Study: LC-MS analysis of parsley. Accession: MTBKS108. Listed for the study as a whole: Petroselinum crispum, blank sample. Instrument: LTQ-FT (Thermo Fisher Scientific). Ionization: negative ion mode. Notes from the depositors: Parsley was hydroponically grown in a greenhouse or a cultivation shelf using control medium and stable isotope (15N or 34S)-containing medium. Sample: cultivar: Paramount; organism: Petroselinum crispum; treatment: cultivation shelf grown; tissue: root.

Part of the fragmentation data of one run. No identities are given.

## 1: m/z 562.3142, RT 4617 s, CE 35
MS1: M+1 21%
{269.095   999, 503.444   476, 431.181   238, 502.597   144, 270.140   73, 443.220   35, 305.759   32, 311.097   28, 517.219   27, 174.995   24, 413.411   20}

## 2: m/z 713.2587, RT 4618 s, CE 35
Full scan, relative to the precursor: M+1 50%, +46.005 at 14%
{537.402   999, 505.398   786, 523.306   151, 519.226   121, 369.192   100, 698.260   78, 383.053   53, 667.017   48, 311.233   43, 645.960   35, 538.560   35, 524.267   34, 457.218   26, 506.372   25, 652.482   23, 651.446   23, 669.501   22, 655.122   21, 343.274   21, 459.191   20}

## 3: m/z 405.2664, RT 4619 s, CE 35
{387.277   999, 355.269   328, 312.206   104, 373.359   83, 359.276   70, 328.250   46, 360.368   37, 345.350   34}

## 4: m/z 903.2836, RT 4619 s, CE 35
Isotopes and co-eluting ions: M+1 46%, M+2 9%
{351.192   999, 336.154   315, 847.830   243, 551.044   177, 702.554   171, 857.358   162, 708.318   152, 649.548   146, 679.179   144, 535.018   134, 858.512   126, 291.138   124, 765.483   119, 736.134   110, 829.212   100, 876.146   93, 650.893   91, 864.438   88, 474.248   85, 265.309   82, 771.457   79, 306.380   76, 885.514   67, 619.538   54, 871.409   50, 845.122   47, 884.585   44, 764.225   41}

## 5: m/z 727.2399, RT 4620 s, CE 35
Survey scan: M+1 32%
{551.260   999, 501.297   632, 683.201   435, 503.460   290, 709.446   259, 682.163   251, 680.901   234, 369.301   214, 519.254   163, 397.420   159, 690.696   150, 297.322   149, 711.699   147, 607.613   137, 306.204   129, 533.302   117, 269.125   114, 471.416   111, 371.162   102, 545.247   96, 547.568   93, 559.233   87, 663.162   86, 634.670   86, 395.266   81, 577.221   79, 381.205   74, 319.360   70}

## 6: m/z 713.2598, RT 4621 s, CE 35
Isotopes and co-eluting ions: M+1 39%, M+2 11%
{537.398   999, 505.347   917, 519.306   230, 523.321   194, 369.338   184, 666.595   94, 383.104   87, 669.446   77, 551.155   65, 698.438   65, 697.793   53, 296.228   46, 572.749   46, 596.367   44, 297.153   40, 668.283   40, 694.915   40, 680.500   34, 543.045   33, 207.130   25, 476.057   23, 506.100   22, 444.468   22, 677.156   21}

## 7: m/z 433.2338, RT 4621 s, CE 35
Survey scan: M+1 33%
{357.344   999, 389.287   964, 306.109   76, 416.155   48, 274.179   44, 387.227   40, 401.301   26, 153.048   23}

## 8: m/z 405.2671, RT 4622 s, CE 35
{387.264   999, 355.302   366, 312.286   96, 373.352   76, 359.229   68, 360.319   38, 345.337   27, 328.165   24}

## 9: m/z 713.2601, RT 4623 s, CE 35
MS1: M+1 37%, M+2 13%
{537.390   999, 505.407   564, 519.298   393, 369.217   262, 523.279   135, 504.656   117, 311.199   99, 698.493   58, 669.161   42, 382.889   41, 329.261   40, 677.483   38, 539.582   37, 551.383   36, 666.302   34, 538.388   33, 459.169   32, 697.865   31, 475.151   30, 681.833   27, 678.345   27, 489.227   27, 587.490   23, 563.295   21}

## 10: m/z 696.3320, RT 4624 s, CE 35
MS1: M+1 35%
{306.146   999, 272.280   337, 567.535   103, 631.841   92, 650.255   86, 254.079   79, 633.438   48, 636.610   44, 660.173   35, 594.081   35, 412.294   34, 658.126   33, 528.876   33, 678.139   32, 321.961   31, 563.445   31, 509.383   30, 652.545   29, 635.760   28, 664.770   27, 210.167   23, 360.262   22, 422.915   21}

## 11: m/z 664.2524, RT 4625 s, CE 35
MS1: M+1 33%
{404.065   999, 422.175   950, 646.146   909, 386.155   838, 352.048   209, 334.031   202, 628.341   184, 254.190   131, 288.083   112, 306.185   86, 601.282   86, 388.256   76, 568.476   65, 368.233   65, 316.168   64, 606.146   50, 610.185   41, 548.406   32, 539.143   28, 243.036   25, 587.330   24, 535.387   24, 336.333   22, 543.473   22, 473.170   20}

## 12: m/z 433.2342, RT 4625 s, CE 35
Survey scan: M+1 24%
{357.271   999, 389.378   990, 306.282   114, 274.253   47, 415.372   37, 387.408   36, 152.940   30}

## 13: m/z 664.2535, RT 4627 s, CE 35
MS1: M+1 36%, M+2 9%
{404.165   999, 422.184   993, 386.196   965, 646.328   691, 306.044   164, 288.199   160, 351.962   147, 628.347   106, 254.080   104, 368.111   90, 334.048   59, 388.089   45, 264.139   45, 316.187   43, 290.174   43, 251.037   39, 617.632   33, 308.274   32, 282.210   31, 620.523   30, 627.634   27, 221.068   27, 435.290   25, 369.948   24, 626.764   24, 283.251   24, 452.253   23, 360.049   22}

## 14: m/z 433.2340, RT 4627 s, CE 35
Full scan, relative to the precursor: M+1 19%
{389.290   999, 357.314   962, 306.270   146, 274.100   61, 415.088   52, 401.228   37, 387.300   21}

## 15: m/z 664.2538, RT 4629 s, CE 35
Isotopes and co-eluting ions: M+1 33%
{404.247   999, 422.224   895, 386.170   780, 646.392   699, 352.177   250, 334.149   216, 288.112   150, 306.113   130, 645.735   87, 508.538   64, 254.199   64, 368.170   47, 628.267   41, 617.711   36, 548.598   35, 316.062   35, 620.571   31, 592.499   31, 285.120   30, 241.231   26, 546.308   24}

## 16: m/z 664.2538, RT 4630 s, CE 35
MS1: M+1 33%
{647.298   999, 404.163   661, 423.314   519, 387.181   472, 386.265   454, 422.214   383, 646.253   254, 306.891   189, 634.908   176, 287.910   141, 334.348   136, 405.209   124, 619.285   112, 308.013   110, 254.223   76, 637.618   76, 573.663   72, 583.727   64, 333.259   59, 352.265   58, 257.162   50, 369.378   48, 368.736   47, 527.305   47, 352.993   46, 536.227   46, 290.299   40, 580.683   39}

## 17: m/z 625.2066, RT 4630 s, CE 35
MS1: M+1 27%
{461.338   999, 491.268   723, 487.304   668, 505.244   538, 447.235   391, 610.295   388, 460.233   353, 472.356   231, 446.122   198, 367.173   160, 611.283   110, 488.326   97, 431.356   93, 462.378   92, 445.366   89, 327.106   79, 489.340   75, 306.183   74, 566.439   72, 506.401   72, 492.364   64, 455.383   54, 288.132   49, 563.380   45, 548.143   39, 353.342   39, 323.130   38, 578.313   38}

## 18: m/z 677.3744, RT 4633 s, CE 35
{397.213   999, 415.208   332, 235.118   109, 287.095   63, 253.169   49, 662.414   48, 659.775   40, 574.952   28, 513.981   27, 531.995   22, 329.360   21, 305.156   20, 503.303   20}

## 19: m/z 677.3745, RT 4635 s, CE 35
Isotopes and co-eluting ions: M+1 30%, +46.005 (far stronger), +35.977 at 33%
{397.286   999, 415.361   403, 235.097   71, 305.168   62, 279.176   52, 287.226   49, 659.088   32, 631.087   31, 654.136   21, 623.113   21, 613.828   20}

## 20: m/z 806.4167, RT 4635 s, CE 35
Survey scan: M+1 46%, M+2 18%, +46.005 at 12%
{759.525   999, 397.454   340, 715.980   297, 415.362   296, 787.815   254, 671.413   224, 235.193   178, 588.325   174, 802.379   166, 677.316   159, 285.223   153, 770.539   144, 561.628   141, 692.798   141, 293.359   111, 408.225   105, 668.464   100, 752.329   93, 625.106   91, 778.074   84, 666.441   80, 474.382   78, 747.032   74, 743.931   74, 403.860   68, 448.233   62, 436.450   54, 482.270   53}

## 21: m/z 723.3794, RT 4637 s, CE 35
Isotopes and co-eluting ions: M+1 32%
{678.314   999, 679.380   929, 367.164   326, 589.167   216, 681.192   179, 411.362   169, 677.368   138, 366.352   129, 707.980   96, 381.203   91, 587.583   68, 657.129   65, 233.118   63, 307.324   59, 398.282   55, 369.209   53, 322.176   51, 308.212   47, 531.237   45, 663.403   44, 641.503   43, 706.647   40, 629.671   39, 667.165   37, 382.132   36, 545.741   35, 462.535   33, 421.461   32}

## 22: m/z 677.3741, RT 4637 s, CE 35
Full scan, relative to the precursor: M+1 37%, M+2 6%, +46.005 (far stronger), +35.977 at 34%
{397.235   999, 415.299   471, 305.202   75, 235.154   60, 279.275   59, 287.217   50, 524.927   35, 631.201   25}

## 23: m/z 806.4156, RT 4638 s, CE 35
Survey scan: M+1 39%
{760.532   999, 397.271   911, 677.287   856, 759.575   676, 762.457   491, 788.401   331, 632.109   133, 772.176   110, 803.086   107, 787.418   101, 533.258   81, 330.291   81, 744.332   76, 633.959   65, 329.297   58, 431.702   58, 544.180   52, 371.714   49, 769.519   42, 391.353   38, 522.559   38, 668.477   37, 345.048   34, 424.309   34, 274.206   26, 742.572   24, 604.319   24, 404.197   22}

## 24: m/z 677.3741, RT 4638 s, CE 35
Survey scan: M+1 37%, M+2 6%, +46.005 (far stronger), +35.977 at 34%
{397.248   999, 398.264   723, 415.242   307, 416.360   287, 235.191   176, 642.167   114, 660.123   74, 632.581   62, 305.205   56, 539.170   53, 436.273   52, 645.490   52, 236.209   48, 253.286   44, 329.799   41, 509.618   39, 280.893   36, 564.570   35, 636.215   24, 418.299   22, 588.245   21}

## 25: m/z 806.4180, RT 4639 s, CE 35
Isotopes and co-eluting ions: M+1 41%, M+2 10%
{677.313   999, 397.339   468, 667.929   198, 760.423   178, 742.105   174, 494.375   164, 787.773   160, 687.553   136, 720.531   133, 328.964   129, 762.701   119, 791.109   119, 435.200   114, 734.322   107, 759.323   102, 662.476   98, 686.550   94, 773.275   90, 513.170   88, 788.964   82, 548.492   71, 702.175   66, 487.310   56, 761.832   44, 769.417   35, 321.921   31, 627.831   30, 462.112   29}

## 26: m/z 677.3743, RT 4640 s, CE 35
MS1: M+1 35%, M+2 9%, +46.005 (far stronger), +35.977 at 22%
{397.180   999, 398.195   895, 415.232   498, 416.264   230, 280.241   65, 631.994   58, 660.672   52, 641.798   52, 235.142   51, 305.071   46, 632.879   45, 633.980   41, 596.402   41, 436.516   38, 536.359   33, 524.669   33, 640.071   31, 646.208   30, 454.216   28, 302.890   27, 579.482   26, 211.130   25, 634.882   25, 529.921   24, 506.412   24, 456.521   23, 533.216   22, 532.126   22}

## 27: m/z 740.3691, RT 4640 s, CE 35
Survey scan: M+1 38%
{611.372   999, 696.225   942, 717.822   918, 722.251   776, 694.212   725, 510.443   686, 554.356   677, 662.480   550, 626.597   549, 471.144   524, 678.475   517, 692.317   514, 609.426   380, 577.719   361, 280.034   309, 545.488   255, 702.241   253, 456.305   204, 684.382   167, 306.055   166, 690.389   138, 378.395   134}

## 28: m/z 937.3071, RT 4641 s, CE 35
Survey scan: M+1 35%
{817.213   999, 625.403   705, 679.225   601, 773.296   526, 653.037   128, 745.139   115, 799.359   111, 697.292   93, 609.308   93, 623.484   74, 798.165   66, 581.392   54, 461.281   52, 611.338   47, 772.682   46, 487.338   38, 624.677   37, 608.456   36, 918.849   32, 919.821   30, 854.858   28, 788.582   26, 281.264   25, 807.356   25, 663.630   24, 771.352   23, 606.555   22}

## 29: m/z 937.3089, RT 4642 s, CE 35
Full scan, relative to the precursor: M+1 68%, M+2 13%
{817.232   999, 625.229   911, 773.242   693, 679.438   609, 653.196   154, 745.328   150, 799.370   141, 461.226   111, 623.291   83, 678.836   80, 697.128   59, 581.145   41, 798.379   41, 366.190   37, 515.222   35, 893.380   33, 909.616   32, 609.171   32, 813.460   31, 531.828   30, 657.077   29, 353.134   28, 729.410   26, 445.286   25, 808.040   21, 561.146   21, 503.478   20}

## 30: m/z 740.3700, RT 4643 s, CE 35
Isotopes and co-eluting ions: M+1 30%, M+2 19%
{722.333   999, 687.040   870, 723.052   577, 657.699   505, 686.398   286, 293.129   262, 654.799   259, 666.359   223, 611.626   218, 475.807   217, 561.795   205, 696.530   202, 693.997   195, 528.893   190, 720.694   185, 673.470   176, 443.093   172, 692.182   164, 429.484   153, 705.085   132, 361.442   128, 487.157   118, 652.609   113, 399.477   85, 448.406   66, 294.075   35}

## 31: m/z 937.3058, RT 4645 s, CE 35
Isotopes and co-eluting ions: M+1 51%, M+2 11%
{817.177   999, 818.203   966, 625.384   867, 679.256   680, 626.382   585, 774.377   489, 773.367   419, 680.283   404, 745.368   153, 461.180   116, 623.295   114, 639.212   104, 697.106   97, 653.118   89, 609.311   85, 920.632   75, 654.346   73, 799.593   68, 746.476   65, 367.336   51, 893.562   51, 366.243   41, 611.387   41, 610.355   39, 697.968   36, 612.450   35, 798.362   33, 640.300   29}

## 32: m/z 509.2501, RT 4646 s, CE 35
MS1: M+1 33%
{462.790   999, 465.546   808, 490.805   487, 449.375   382, 431.196   296, 492.112   291, 256.861   282, 378.109   274, 261.268   261, 389.100   257, 447.358   249, 305.178   220, 401.308   215, 421.274   206, 481.777   178, 179.087   176, 480.323   171, 345.072   162, 473.222   159, 359.091   147, 383.233   138, 478.187   133, 373.205   132, 466.306   128, 311.292   118, 471.150   113, 325.335   110, 429.477   107}

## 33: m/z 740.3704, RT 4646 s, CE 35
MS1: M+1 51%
{642.930   999, 393.369   891, 456.347   576, 696.512   555, 725.006   536, 721.693   438, 713.333   422, 350.366   374, 507.767   331, 517.452   286, 469.174   255, 708.291   254, 620.245   253, 675.813   241, 622.354   222, 508.539   216, 632.794   196, 539.234   177, 434.949   176, 293.719   165, 639.677   157, 723.075   142, 444.968   139, 694.348   138, 707.602   136, 325.328   100, 718.758   91, 430.354   77}

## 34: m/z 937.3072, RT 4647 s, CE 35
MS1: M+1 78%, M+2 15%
{817.148   999, 818.207   946, 625.365   829, 679.313   668, 773.307   627, 626.326   486, 680.241   484, 774.331   412, 745.294   213, 653.050   193, 609.294   116, 654.108   99, 639.390   94, 698.221   79, 461.344   77, 800.376   74, 799.430   65, 697.241   57, 624.214   53, 462.219   50, 610.690   48, 582.278   47, 611.486   43, 623.417   40, 746.442   38, 772.117   35, 341.422   30, 593.302   27}

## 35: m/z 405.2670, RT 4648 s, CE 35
{387.293   999, 359.227   518, 355.278   348, 312.252   122, 341.297   112, 373.395   79, 360.247   55, 329.324   33, 345.187   28, 363.324   23}

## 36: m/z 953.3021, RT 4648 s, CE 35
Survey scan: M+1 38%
{815.324   999, 833.284   908, 503.345   648, 817.261   562, 789.524   185, 935.375   183, 679.308   156, 799.436   125, 870.353   124, 387.335   119, 909.597   115, 892.717   111, 488.892   89, 705.228   85, 846.064   83, 661.569   79, 665.421   75, 677.528   74, 667.488   70, 545.197   65, 787.473   60, 914.116   53, 695.520   50, 505.218   50, 907.265   34, 771.272   32, 635.547   32, 757.480   30}

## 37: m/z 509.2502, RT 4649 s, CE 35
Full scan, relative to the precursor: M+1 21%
{491.096   999, 465.402   901, 441.189   559, 431.130   460, 466.306   387, 463.083   381, 339.190   320, 272.047   299, 491.712   228, 439.710   212, 299.039   188, 207.125   179, 377.366   177, 481.791   177, 436.459   169, 435.255   168, 394.977   160, 473.579   157, 457.066   145, 458.828   126, 269.751   122, 399.164   121, 212.968   115, 471.318   110, 396.782   104, 447.345   103, 429.337   102, 359.885   95}

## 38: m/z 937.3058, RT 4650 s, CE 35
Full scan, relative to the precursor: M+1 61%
{817.201   999, 818.192   949, 625.255   941, 679.311   768, 626.243   732, 773.238   639, 774.253   563, 680.263   528, 653.351   159, 461.051   120, 800.256   105, 609.385   101, 746.349   90, 654.170   88, 611.274   73, 893.584   73, 610.283   69, 475.351   65, 698.262   64, 639.216   63, 919.764   59, 462.143   58, 697.209   57, 623.433   55, 612.297   55, 730.152   50, 745.402   46, 648.162   46}

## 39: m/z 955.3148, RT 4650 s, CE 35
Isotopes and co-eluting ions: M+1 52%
{487.249   999, 937.042   167, 817.388   162, 665.328   160, 803.103   143, 834.245   110, 789.882   108, 835.342   104, 819.349   99, 911.159   74, 767.436   58, 799.337   52, 491.297   51, 912.866   48, 683.279   47, 794.480   47, 643.253   43, 927.487   42, 608.994   42, 463.358   41, 523.514   40, 791.376   38, 503.558   36, 902.958   33, 469.478   31, 501.374   31, 833.142   29, 619.549   29}

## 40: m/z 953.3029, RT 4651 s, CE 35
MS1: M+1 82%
{833.296   999, 817.350   479, 935.399   458, 815.338   418, 503.312   348, 679.403   169, 814.673   122, 789.308   119, 665.174   107, 909.373   105, 937.064   102, 799.542   102, 762.737   89, 816.748   81, 625.371   79, 313.089   75, 607.385   75, 925.469   67, 908.665   63, 645.397   60, 487.559   59, 702.979   49, 883.978   47, 661.216   43, 539.329   42, 865.803   40, 401.999   39, 761.684   38}

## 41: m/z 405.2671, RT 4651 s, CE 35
{387.366   999, 359.322   671, 355.375   387, 341.423   229, 373.242   139, 312.262   100, 361.156   54, 328.259   44, 329.281   36, 345.335   35, 330.241   31, 377.321   29, 363.372   25, 327.240   21}

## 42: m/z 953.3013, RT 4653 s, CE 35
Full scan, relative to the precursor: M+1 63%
{833.216   999, 815.227   609, 817.229   396, 503.235   191, 679.107   159, 935.463   105, 789.525   98, 665.388   93, 799.376   82, 909.583   58, 637.420   54, 908.580   45, 771.269   44, 745.149   42, 874.595   40, 883.732   37, 488.232   36, 926.606   35, 858.930   35, 921.994   34, 459.439   33, 653.031   32, 655.148   31, 695.335   30, 630.400   30, 819.734   29, 306.078   28, 894.932   27}

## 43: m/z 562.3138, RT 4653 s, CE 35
{502.395   999, 269.212   517, 431.274   75, 516.214   25, 311.188   21, 518.335   20}

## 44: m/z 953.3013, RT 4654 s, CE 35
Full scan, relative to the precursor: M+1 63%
{487.328   999, 937.146   281, 816.826   261, 835.249   215, 817.443   166, 834.074   163, 665.362   85, 803.347   76, 683.279   67, 790.520   67, 463.326   62, 911.578   56, 819.269   55, 503.302   51, 664.740   49, 938.378   48, 818.638   47, 573.297   42, 802.356   37, 851.652   34, 910.297   32, 762.683   31, 369.394   30, 815.476   28, 799.337   28, 612.524   25, 922.942   24, 801.526   24}

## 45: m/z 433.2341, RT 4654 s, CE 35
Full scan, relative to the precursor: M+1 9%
{357.300   999, 389.216   969, 405.230   105, 306.334   102, 401.318   64, 387.217   57, 415.288   55, 261.171   39, 274.320   36}

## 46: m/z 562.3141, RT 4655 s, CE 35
{502.309   999, 269.121   278, 431.282   57}

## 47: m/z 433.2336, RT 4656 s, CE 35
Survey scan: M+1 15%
{389.354   999, 357.304   926, 405.264   142, 401.239   95, 306.219   78, 274.240   43, 387.139   26, 358.297   26, 152.988   25, 261.306   24, 371.303   22}

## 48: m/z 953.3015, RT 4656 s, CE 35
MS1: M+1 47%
{487.327   999, 937.129   387, 835.207   259, 834.129   186, 818.279   181, 504.460   158, 665.357   147, 503.348   130, 609.050   118, 637.591   115, 817.353   104, 501.190   98, 488.745   92, 910.400   75, 505.511   74, 816.128   67, 803.516   66, 801.778   54, 463.292   51, 916.225   49, 690.945   44, 867.437   43, 683.591   43, 786.849   39, 381.094   38, 911.355   36, 783.634   34, 410.483   33}

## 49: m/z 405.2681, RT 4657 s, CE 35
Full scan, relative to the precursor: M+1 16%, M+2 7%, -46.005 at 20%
{387.296   999, 359.205   853, 355.375   332, 341.311   220, 361.393   106, 312.301   98, 373.350   77, 363.382   44, 328.240   38, 377.361   35, 329.293   34, 343.198   32, 345.273   32, 388.224   31, 362.690   30, 209.163   29, 272.252   25, 360.081   25, 330.410   22, 316.325   22}

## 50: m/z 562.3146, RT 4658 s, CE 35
{502.345   999, 269.062   223, 431.285   50, 516.088   29}

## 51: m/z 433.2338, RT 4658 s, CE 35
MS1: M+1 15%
{357.359   999, 389.317   839, 405.338   146, 401.347   126, 306.335   87, 415.181   58, 274.252   51, 152.941   42, 387.245   34, 207.067   31}
